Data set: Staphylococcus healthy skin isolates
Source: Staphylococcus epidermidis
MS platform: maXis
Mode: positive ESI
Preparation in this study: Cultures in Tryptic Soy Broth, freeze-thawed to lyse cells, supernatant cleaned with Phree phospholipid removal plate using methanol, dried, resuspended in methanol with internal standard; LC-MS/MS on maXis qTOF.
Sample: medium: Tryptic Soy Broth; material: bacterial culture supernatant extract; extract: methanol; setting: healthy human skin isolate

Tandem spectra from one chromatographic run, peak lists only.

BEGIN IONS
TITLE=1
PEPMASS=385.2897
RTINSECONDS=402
111.036 14
129.054 15
198.866 9
240.259 11
324.311 14
325.344 5
338.346 11
341.219 5
367.253 7
375.140 9
385.293 100
END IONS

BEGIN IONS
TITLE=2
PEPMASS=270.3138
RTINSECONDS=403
211.125 94
222.914 58
225.074 100
265.095 85
END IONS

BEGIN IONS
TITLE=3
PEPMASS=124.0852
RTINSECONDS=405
83.046 17
124.086 100
END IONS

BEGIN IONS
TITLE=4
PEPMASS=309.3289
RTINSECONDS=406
80.945 5
112.126 6
176.069 9
203.181 5
213.166 4
277.872 10
281.138 10
307.187 6
309.325 100
END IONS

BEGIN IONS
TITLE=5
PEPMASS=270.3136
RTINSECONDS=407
173.967 12
195.130 11
239.081 22
270.310 100
END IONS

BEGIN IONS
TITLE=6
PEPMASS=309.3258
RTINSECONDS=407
211.105 10
234.972 9
239.183 8
252.899 6
275.268 7
309.328 100
END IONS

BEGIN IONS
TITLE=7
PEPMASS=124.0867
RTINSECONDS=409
123.082 32
123.099 20
123.933 12
123.966 30
124.035 17
124.088 100
END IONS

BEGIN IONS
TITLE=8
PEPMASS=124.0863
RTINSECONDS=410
85.908 13
124.085 100
END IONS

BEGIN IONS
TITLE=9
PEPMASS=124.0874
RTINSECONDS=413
123.071 8
123.089 13
123.964 22
124.040 13
124.088 100
END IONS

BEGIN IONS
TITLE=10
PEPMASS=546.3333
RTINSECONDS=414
219.075 3
243.078 5
263.042 29
264.020 3
264.048 6
295.288 5
300.961 4
319.104 33
320.111 8
335.965 4
372.368 4
375.107 5
375.172 100
376.182 8
393.183 7
427.286 4
431.172 4
431.230 25
432.170 7
432.230 11
485.924 3
487.297 91
488.231 7
488.294 31
489.318 3
503.155 3
509.267 8
530.025 4
END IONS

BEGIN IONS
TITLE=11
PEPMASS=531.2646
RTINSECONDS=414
138.909 48
150.826 41
215.024 44
229.156 34
239.237 78
263.139 44
267.193 54
296.885 35
310.313 38
319.120 29
331.030 42
375.168 29
376.119 32
446.863 50
483.242 45
487.162 41
487.283 87
488.030 13
488.239 32
488.297 100
528.534 40
END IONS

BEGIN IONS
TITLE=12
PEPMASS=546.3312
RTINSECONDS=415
131.066 7
158.069 10
173.049 10
263.050 13
264.052 9
281.063 9
319.113 58
375.091 5
375.178 90
376.182 9
377.184 5
395.169 4
407.250 8
417.203 6
431.133 7
431.180 5
431.232 34
432.241 13
446.975 6
460.025 7
487.218 14
487.297 100
488.231 13
488.274 19
488.317 6
489.317 4
489.487 3
509.278 6
END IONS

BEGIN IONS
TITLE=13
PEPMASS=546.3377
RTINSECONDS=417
142.950 10
209.072 8
263.053 25
319.103 25
320.117 6
321.123 12
331.136 9
357.908 10
375.168 82
375.257 6
376.174 31
399.225 8
399.251 9
426.217 7
431.182 9
431.214 13
431.241 13
431.510 16
432.238 9
487.253 9
487.304 100
488.166 8
488.282 18
488.347 5
488.670 7
END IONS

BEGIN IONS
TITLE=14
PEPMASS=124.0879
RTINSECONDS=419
123.097 9
123.962 5
124.038 16
124.066 16
124.087 100
END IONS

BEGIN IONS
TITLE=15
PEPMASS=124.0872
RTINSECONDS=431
107.076 4
115.944 13
115.964 10
124.085 100
END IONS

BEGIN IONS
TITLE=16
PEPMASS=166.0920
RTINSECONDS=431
120.083 100
END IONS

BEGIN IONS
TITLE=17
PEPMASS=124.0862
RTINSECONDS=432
123.092 8
123.966 40
124.038 16
124.055 11
124.087 100
END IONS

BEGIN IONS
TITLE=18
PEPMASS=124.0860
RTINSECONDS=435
123.071 11
123.119 15
123.967 26
124.054 16
124.084 100
END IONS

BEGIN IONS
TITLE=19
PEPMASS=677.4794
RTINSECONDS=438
185.887 10
246.083 19
303.133 13
342.888 8
344.905 8
345.974 10
355.207 6
405.211 10
417.205 13
449.019 8
465.912 5
505.064 11
555.266 7
564.198 7
617.544 9
674.401 8
675.425 6
675.504 5
675.834 5
677.474 100
END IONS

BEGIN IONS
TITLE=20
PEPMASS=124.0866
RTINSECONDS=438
123.061 11
123.082 9
123.969 26
124.063 8
124.086 100
END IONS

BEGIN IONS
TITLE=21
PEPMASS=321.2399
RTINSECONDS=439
219.192 100
265.102 69
301.699 30
END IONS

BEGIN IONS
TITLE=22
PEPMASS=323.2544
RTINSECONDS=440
138.903 49
265.085 51
304.830 74
304.972 41
319.859 27
321.197 44
321.244 100
END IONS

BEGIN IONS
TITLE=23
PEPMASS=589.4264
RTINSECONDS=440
141.055 8
171.007 12
196.874 3
287.160 9
306.184 6
309.269 9
319.198 3
371.030 5
389.074 4
394.310 8
411.329 5
420.366 4
457.077 9
469.186 3
511.357 8
526.134 2
548.423 8
553.037 6
569.462 10
586.549 5
587.348 5
589.429 100
END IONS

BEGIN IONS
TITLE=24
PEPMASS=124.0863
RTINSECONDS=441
123.094 12
123.972 28
124.039 14
124.089 100
124.113 7
END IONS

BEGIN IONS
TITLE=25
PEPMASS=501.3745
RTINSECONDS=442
198.869 3
254.822 5
260.986 3
286.174 3
295.093 1
319.913 4
325.271 4
445.994 2
499.228 4
501.377 100
END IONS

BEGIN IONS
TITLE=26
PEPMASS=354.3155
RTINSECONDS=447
117.069 54
118.028 56
123.115 72
155.105 46
195.103 62
258.982 62
261.226 33
281.098 50
289.108 28
295.182 52
295.274 51
311.159 41
313.304 86
314.283 78
331.297 100
332.315 66
333.918 17
338.046 49
349.306 73
END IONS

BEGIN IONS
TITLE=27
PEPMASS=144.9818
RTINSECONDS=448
103.941 4
103.957 14
121.966 100
123.968 3
131.958 7
144.981 58
END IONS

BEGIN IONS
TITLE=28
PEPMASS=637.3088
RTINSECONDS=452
141.073 3
175.011 6
184.892 4
189.159 4
227.049 5
239.046 4
260.995 5
283.107 4
292.973 4
337.011 17
338.027 15
358.239 4
362.231 4
393.079 12
469.088 4
481.218 4
495.927 4
524.505 4
525.090 6
525.164 11
525.184 12
526.194 9
527.212 6
534.408 3
581.240 67
582.244 7
617.071 4
637.302 100
END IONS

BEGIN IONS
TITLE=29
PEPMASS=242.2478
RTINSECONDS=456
201.190 16
242.249 100
END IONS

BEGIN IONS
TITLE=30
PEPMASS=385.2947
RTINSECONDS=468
239.233 22
246.068 18
255.067 13
275.239 17
307.289 16
311.788 9
329.206 20
338.345 100
342.215 16
383.231 18
383.280 6
END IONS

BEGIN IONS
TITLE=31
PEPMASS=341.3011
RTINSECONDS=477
96.089 9
118.925 9
163.961 8
181.083 25
197.083 15
203.059 20
211.052 23
247.265 20
275.182 9
305.246 40
325.174 11
325.216 19
325.299 18
328.914 12
341.299 100
END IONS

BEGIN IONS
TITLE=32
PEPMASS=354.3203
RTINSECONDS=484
81.069 14
95.017 12
117.039 13
125.094 19
153.817 6
186.146 8
251.271 8
271.858 8
275.247 12
294.023 11
313.296 28
329.324 6
329.915 9
331.301 100
332.139 8
332.269 4
332.306 23
332.760 5
333.298 8
350.264 11
350.328 9
351.281 10
354.315 66
END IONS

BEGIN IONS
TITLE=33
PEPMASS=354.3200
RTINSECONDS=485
77.003 23
97.102 20
115.097 14
125.126 13
127.093 17
131.087 33
138.899 6
147.091 21
198.853 10
218.915 18
295.276 17
297.124 23
297.296 17
313.048 13
313.283 42
315.275 16
331.237 14
331.297 84
332.308 33
349.307 13
352.219 11
352.319 9
354.317 100
END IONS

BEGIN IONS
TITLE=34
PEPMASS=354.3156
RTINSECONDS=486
98.109 21
121.068 14
127.089 8
153.164 17
163.130 12
185.025 10
207.116 13
221.100 18
241.067 17
280.907 8
312.279 13
313.292 19
329.893 4
331.303 100
332.247 13
332.297 34
339.327 10
349.306 9
354.321 71
END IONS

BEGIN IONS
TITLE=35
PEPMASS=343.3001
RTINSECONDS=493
75.025 100
93.033 25
94.044 14
95.085 11
132.097 15
185.155 13
187.147 14
213.761 4
219.127 11
227.173 8
229.086 10
229.199 13
269.102 8
307.219 12
307.287 8
325.021 5
325.224 9
325.287 39
341.065 7
341.161 8
341.233 13
341.269 10
341.318 12
341.366 7
END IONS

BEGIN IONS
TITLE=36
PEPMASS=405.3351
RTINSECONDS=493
171.132 4
189.101 4
239.201 4
255.779 1
282.981 3
308.159 1
325.114 3
347.110 3
363.178 6
369.299 2
377.322 3
383.080 2
405.335 100
END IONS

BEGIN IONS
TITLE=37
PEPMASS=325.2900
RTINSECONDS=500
89.059 10
115.052 14
249.258 3
253.174 10
267.271 20
285.283 29
302.940 2
303.264 6
304.297 6
323.342 7
325.293 100
END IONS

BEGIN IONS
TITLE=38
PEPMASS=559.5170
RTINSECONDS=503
80.946 14
101.057 23
155.151 26
165.083 11
181.086 9
185.155 13
238.945 8
339.148 15
346.796 11
360.774 14
361.760 11
362.767 9
364.153 5
399.736 8
414.025 15
493.334 11
501.446 10
556.380 14
556.506 5
557.339 17
557.399 19
559.525 100
END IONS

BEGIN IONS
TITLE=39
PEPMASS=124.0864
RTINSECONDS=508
83.058 3
124.086 100
END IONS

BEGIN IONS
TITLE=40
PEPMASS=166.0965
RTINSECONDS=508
124.092 20
166.097 100
END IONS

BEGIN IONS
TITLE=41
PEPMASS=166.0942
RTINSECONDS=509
124.086 29
126.001 5
166.098 100
END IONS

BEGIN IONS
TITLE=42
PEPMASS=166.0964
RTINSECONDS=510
123.043 18
124.029 24
124.086 31
125.079 10
166.093 100
END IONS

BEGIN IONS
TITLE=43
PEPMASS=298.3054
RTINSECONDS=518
132.098 69
158.964 74
173.150 100
208.179 57
232.054 44
238.134 51
257.183 47
261.227 57
END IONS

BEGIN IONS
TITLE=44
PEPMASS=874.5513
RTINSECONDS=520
199.917 4
233.117 4
233.929 4
271.227 6
285.247 4
309.235 4
403.122 4
405.138 9
410.317 4
472.251 5
509.462 6
511.460 5
617.254 6
617.311 22
618.294 7
618.328 5
631.277 8
631.340 5
632.329 10
645.344 21
646.350 5
653.260 4
659.359 18
660.344 5
749.247 4
765.367 4
872.069 4
874.555 100
END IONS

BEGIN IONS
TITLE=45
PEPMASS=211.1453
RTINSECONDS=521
210.053 20
211.091 38
211.144 100
211.178 5
END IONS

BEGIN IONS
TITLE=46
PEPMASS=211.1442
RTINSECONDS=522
87.258 5
211.147 100
END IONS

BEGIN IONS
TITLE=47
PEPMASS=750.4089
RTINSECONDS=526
195.004 4
205.099 4
237.094 4
242.985 4
269.102 6
285.237 4
286.241 6
323.180 5
331.146 7
337.084 4
387.212 5
471.137 4
505.193 5
563.203 4
581.235 4
620.122 4
637.305 9
653.277 4
693.334 15
694.339 8
695.361 9
709.087 4
709.381 100
710.385 41
711.383 44
711.915 4
712.386 15
713.394 6
END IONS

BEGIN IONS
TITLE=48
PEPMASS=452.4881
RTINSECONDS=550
170.153 3
181.031 4
200.194 4
209.237 3
228.200 4
228.238 14
229.243 2
256.255 10
334.280 3
415.200 4
421.217 2
433.128 4
450.199 4
452.482 100
END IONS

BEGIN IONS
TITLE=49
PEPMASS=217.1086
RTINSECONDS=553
117.953 100
END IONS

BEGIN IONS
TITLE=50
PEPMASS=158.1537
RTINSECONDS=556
157.084 13
158.073 22
158.109 24
158.130 23
158.156 100
END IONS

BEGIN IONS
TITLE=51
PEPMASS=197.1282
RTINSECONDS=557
169.140 100
END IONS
